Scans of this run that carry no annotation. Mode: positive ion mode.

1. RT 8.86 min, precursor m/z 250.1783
112.3086  233; 250.1758  1000

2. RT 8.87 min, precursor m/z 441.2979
109.1027  57; 158.9652  63; 191.0355  78; 231.8979  55; 240.1999  66; 306.8906  57; 308.0624  66; 315.1652  58; 319.9957  89; 369.3426  53; 380.3785  52; 394.4118  76; 425.3137  60; 434.1615  52; 439.2279  52; 439.2571  76; 439.3427  102; 441.2997  1000

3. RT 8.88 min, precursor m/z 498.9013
90.9762  327; 156.9804  418; 158.9628  427; 184.8842  427; 226.9500  1000; 234.0685  409; 301.2342  318; 345.2703  400; 362.9258  964; 371.1988  300; 371.3444  327; 399.7939  418; 444.3237  300; 487.3196  418; 496.8182  464; 497.2617  464; 497.3561  455; 497.3954  327

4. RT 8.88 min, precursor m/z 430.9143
90.9760  181; 109.0986  184; 123.1166  143; 135.1160  159; 142.9384  162; 147.1203  146; 158.9619  137; 226.2090  156; 226.9507  1000; 260.2107  140; 321.3241  153; 338.3465  146; 339.3423  159; 385.2232  143; 393.3424  146; 411.3619  178; 429.3693  792; 429.4135  143

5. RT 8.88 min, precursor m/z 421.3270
85.1050  321; 86.0397  305; 94.0994  126; 127.1445  221; 149.0233  1000; 171.1307  253; 218.0870  137; 223.2097  158; 239.1377  68; 252.8682  147; 261.0938  32; 348.3185  100; 374.3129  263; 384.1855  153; 393.3381  147; 419.3015  200; 419.3545  158; 421.3315  679

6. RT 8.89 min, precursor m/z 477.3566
196.1075  349; 205.1157  416; 226.9514  187; 270.9548  289; 279.0882  265; 352.9738  145; 361.3216  199; 367.2510  187; 406.3304  205; 407.3453  169; 421.2545  169; 441.2978  139; 453.3237  235; 475.1687  139; 475.2728  253; 475.3250  416; 475.3901  271; 477.3559  1000

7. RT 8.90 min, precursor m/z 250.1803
117.8556  1000; 221.9191  766

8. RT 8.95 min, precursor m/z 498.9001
90.9791  148; 158.9651  475; 159.9650  137; 190.1269  156; 226.9546  1000; 226.9847  323; 228.9576  171; 241.1042  163; 294.9268  145; 353.3817  133; 362.9247  555; 430.8985  182; 441.3025  205; 456.3188  190; 456.4081  163; 461.3801  148; 467.3632  141; 496.3934  148

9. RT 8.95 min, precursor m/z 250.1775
121.0379  110; 136.0518  178; 149.0689  164; 223.2308  110; 239.2672  50; 250.1743  1000

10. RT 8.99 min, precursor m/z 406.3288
152.1025  34; 210.1772  31; 222.0230  23; 270.9781  27; 297.0653  25; 320.7223  23; 336.9471  25; 360.3244  123; 361.3224  76; 362.3195  24; 365.2874  27; 368.3996  24; 372.6606  26; 381.3998  25; 389.3530  25; 403.8130  25; 404.3120  25; 406.3300  1000

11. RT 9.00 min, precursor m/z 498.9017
90.9770  147; 158.9626  547; 159.1008  147; 184.8844  134; 196.8465  147; 226.9506  1000; 294.9404  124; 320.8470  114; 330.1872  127; 362.9207  274; 365.1125  124; 388.8782  156; 430.9810  169; 433.3377  127; 444.3661  140; 455.2997  117; 496.3668  124; 497.3066  127

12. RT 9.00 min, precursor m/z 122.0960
103.9538  350; 104.8612  74; 105.0691  74; 105.9557  175; 106.0663  234; 122.0959  1000

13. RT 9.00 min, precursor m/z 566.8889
156.0798  161; 158.9624  719; 162.9496  193; 209.1174  164; 226.9535  1000; 234.9063  146; 294.9437  190; 296.8631  193; 362.9243  511; 363.9391  212; 392.3058  204; 430.9164  671; 552.4865  164; 556.8853  157; 564.3909  161; 564.8596  197; 565.3353  161; 565.3883  212

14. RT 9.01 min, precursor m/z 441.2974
133.1787  35; 151.0152  102; 221.9131  110; 253.2795  15; 298.8365  140; 306.8871  73; 315.1578  38; 352.3912  80; 380.4019  132; 394.4039  97; 436.0575  60; 438.5197  102; 439.3405  78; 439.4572  40; 439.5156  60; 441.2997  1000

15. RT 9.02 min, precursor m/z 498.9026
90.8709  238; 90.9747  481; 90.9923  227; 156.9854  215; 158.9638  608; 177.1248  304; 180.2327  227; 185.0167  315; 185.0898  188; 190.0005  215; 226.9524  1000; 292.8875  193; 294.9354  260; 330.3929  221; 362.9188  398; 363.8970  282; 445.0661  227; 497.3658  232

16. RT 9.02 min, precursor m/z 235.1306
232.2585  152; 235.1320  1000

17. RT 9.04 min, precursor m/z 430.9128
83.0898  135; 88.0252  186; 90.9735  291; 95.0861  203; 121.0118  189; 158.9632  429; 169.9830  162; 184.8873  145; 216.1211  152; 219.1755  125; 221.1676  122; 226.9518  1000; 265.2532  139; 294.9377  135; 311.3032  139; 362.9363  149; 393.3507  196; 428.3108  139

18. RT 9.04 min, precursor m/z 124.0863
105.9497  141; 124.0860  1000

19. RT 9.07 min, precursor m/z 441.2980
226.9610  479; 249.1474  451; 262.9036  423; 286.0999  310; 298.0846  211; 315.1549  1000; 329.1692  338; 355.1751  479; 387.7969  310; 402.8588  423; 438.2999  577; 438.4956  493; 439.3460  535; 439.3748  648; 439.4540  169

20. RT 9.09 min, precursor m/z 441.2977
107.0847  346; 158.9679  244; 171.0035  263; 243.9352  141; 315.1511  179; 336.7537  38; 397.2534  160; 411.3698  199; 432.8452  141; 439.1909  135; 439.2477  115; 439.3785  141; 441.2962  1000

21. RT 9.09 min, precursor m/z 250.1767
150.9983  55; 250.1759  1000

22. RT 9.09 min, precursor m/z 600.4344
115.1146  374; 158.9604  449; 175.1539  354; 213.1082  401; 214.1516  333; 226.9549  1000; 227.9626  320; 243.1747  939; 318.1680  326; 342.2874  340; 347.2817  415; 531.4072  585; 560.1238  408; 570.0143  442; 580.5327  320; 596.9304  395; 597.4380  388; 598.0291  354

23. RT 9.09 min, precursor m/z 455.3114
90.9772  252; 171.0087  266; 182.9639  446; 250.1276  338; 299.2461  302; 315.1511  403; 318.9297  338; 320.8764  237; 321.1081  245; 330.2415  302; 411.3779  266; 413.2542  367; 432.7087  237; 452.5327  281; 452.7951  324; 453.2971  259; 453.3601  266; 455.3150  1000

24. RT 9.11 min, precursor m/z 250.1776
122.0774  252; 250.1794  1000

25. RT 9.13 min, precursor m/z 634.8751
90.9753  165; 133.0896  131; 158.9582  177; 208.1295  149; 226.9505  1000; 227.9541  146; 233.1481  125; 264.1855  152; 294.8760  134; 294.9470  140; 322.2955  134; 354.1565  168; 362.9247  277; 406.3195  143; 430.9236  588; 498.9142  134; 631.4360  192; 632.7609  146

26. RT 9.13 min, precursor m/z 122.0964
103.9536  145; 107.0725  282; 122.0949  1000

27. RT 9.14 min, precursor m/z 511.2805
106.9491  167; 142.9389  1000; 144.9342  144; 162.9447  189; 226.9487  163; 242.9301  151; 255.1448  151; 255.9237  151; 439.1499  151; 441.2885  178; 442.2981  163; 480.8272  224; 508.4395  167; 508.5426  159; 508.7804  174; 509.1707  167; 509.3644  242; 511.2793  288

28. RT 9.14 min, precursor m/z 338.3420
82.0723  311; 111.0813  729; 113.1303  689; 121.1147  216; 135.0008  567; 136.0033  1000; 177.1650  419; 219.2169  311; 223.1985  757; 296.3395  203; 313.8219  365; 316.1233  365; 321.3189  487; 321.6816  230; 322.3205  351; 323.2817  257; 324.3482  216; 338.3469  946

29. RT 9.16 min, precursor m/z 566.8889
90.9803  261; 112.1214  212; 157.0007  270; 158.9618  828; 158.9932  332; 166.9602  243; 226.9506  1000; 226.9910  199; 362.9216  305; 427.2982  203; 455.3107  310; 535.3397  270; 548.5025  186; 563.3724  248; 564.3123  203; 564.5910  226; 565.1346  350; 565.3641  212

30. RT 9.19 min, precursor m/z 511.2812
90.9773  133; 142.9370  1000; 142.9815  191; 143.1552  129; 202.8975  174; 226.9519  149; 242.9268  208; 273.1894  137; 285.3366  183; 294.9406  120; 299.1671  166; 312.9167  145; 329.1691  120; 378.3223  125; 425.4827  120; 507.8831  162; 508.4176  187; 509.2735  120

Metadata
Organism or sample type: Homo sapiens
MS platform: maXis
Method: C18 reverse phase, ESI positive, maXis
Material: hand skin swab
Clinical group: healthy
Extract: ethanol-water (1:1)
Study: Trace detection of skin molecules on objects Volunteers 1-11 MS/MS Data
MassIVE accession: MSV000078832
